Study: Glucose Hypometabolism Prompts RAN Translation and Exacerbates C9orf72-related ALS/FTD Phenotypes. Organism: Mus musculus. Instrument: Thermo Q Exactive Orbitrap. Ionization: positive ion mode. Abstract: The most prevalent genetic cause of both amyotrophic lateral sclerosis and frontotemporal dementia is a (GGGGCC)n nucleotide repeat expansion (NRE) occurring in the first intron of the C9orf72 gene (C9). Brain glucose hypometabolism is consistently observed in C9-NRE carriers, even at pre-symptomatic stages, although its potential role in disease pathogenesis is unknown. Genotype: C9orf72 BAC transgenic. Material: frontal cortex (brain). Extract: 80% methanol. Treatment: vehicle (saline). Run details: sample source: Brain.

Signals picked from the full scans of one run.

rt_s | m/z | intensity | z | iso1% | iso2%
884 | 174.123 | 4.9e4 | - | - | -
884 | 75.100 | 2.2e4 | - | - | -
884 | 110.071 | 2.1e4 | - | - | -
888 | 527.032 | 3.6e4 | - | - | -
888 | 325.160 | 2.9e4 | - | - | -
888 | 151.050 | 2.0e4 | - | - | -
888 | 452.879 | 1.9e4 | - | - | -
890 | 133.076 | 2.3e4 | - | - | -
892 | 406.144 | 4.8e4 | - | - | -
892 | 139.123 | 2.8e4 | - | - | -
892 | 246.155 | 2.7e4 | - | - | -
894 | 232.165 | 1.6e5 | 1 | 11 | -
894 | 158.103 | 2.8e4 | - | - | -
894 | 363.045 | 2.5e4 | - | - | -
894 | 147.122 | 2.0e4 | - | - | -
895 | 360.068 | 1.0e5 | 1 | 14 | -
895 | 147.104 | 2.9e4 | - | - | -
895 | 315.157 | 2.2e4 | - | - | -
895 | 174.148 | 2.0e4 | - | - | -
896 | 92.070 | 3.3e4 | - | - | -
896 | 137.059 | 3.2e4 | - | - | -
898 | 358.199 | 2.1e5 | 1 | 13 | -
898 | 129.102 | 1.4e5 | - | - | -
898 | 191.076 | 1.1e5 | - | - | -
898 | 169.094 | 8.2e4 | - | - | -
898 | 111.091 | 2.8e4 | - | - | -
898 | 289.052 | 2.1e4 | - | - | -
898 | 154.060 | 2.1e4 | - | - | -
898 | 146.117 | 1.8e4 | - | - | -
899 | 84.081 | 1.1e5 | - | - | -
902 | 149.119 | 1.9e4 | - | - | -
903 | 147.107 | 6.9e4 | - | - | -
903 | 175.071 | 2.1e4 | - | - | -
903 | 118.065 | 1.8e4 | - | - | -
904 | 297.056 | 1.8e4 | - | - | -
905 | 306.074 | 7.7e4 | - | - | -
905 | 172.133 | 4.3e4 | - | - | -
905 | 140.081 | 3.3e4 | - | - | -
905 | 194.153 | 2.7e4 | - | - | -
905 | 129.146 | 2.0e4 | - | - | -
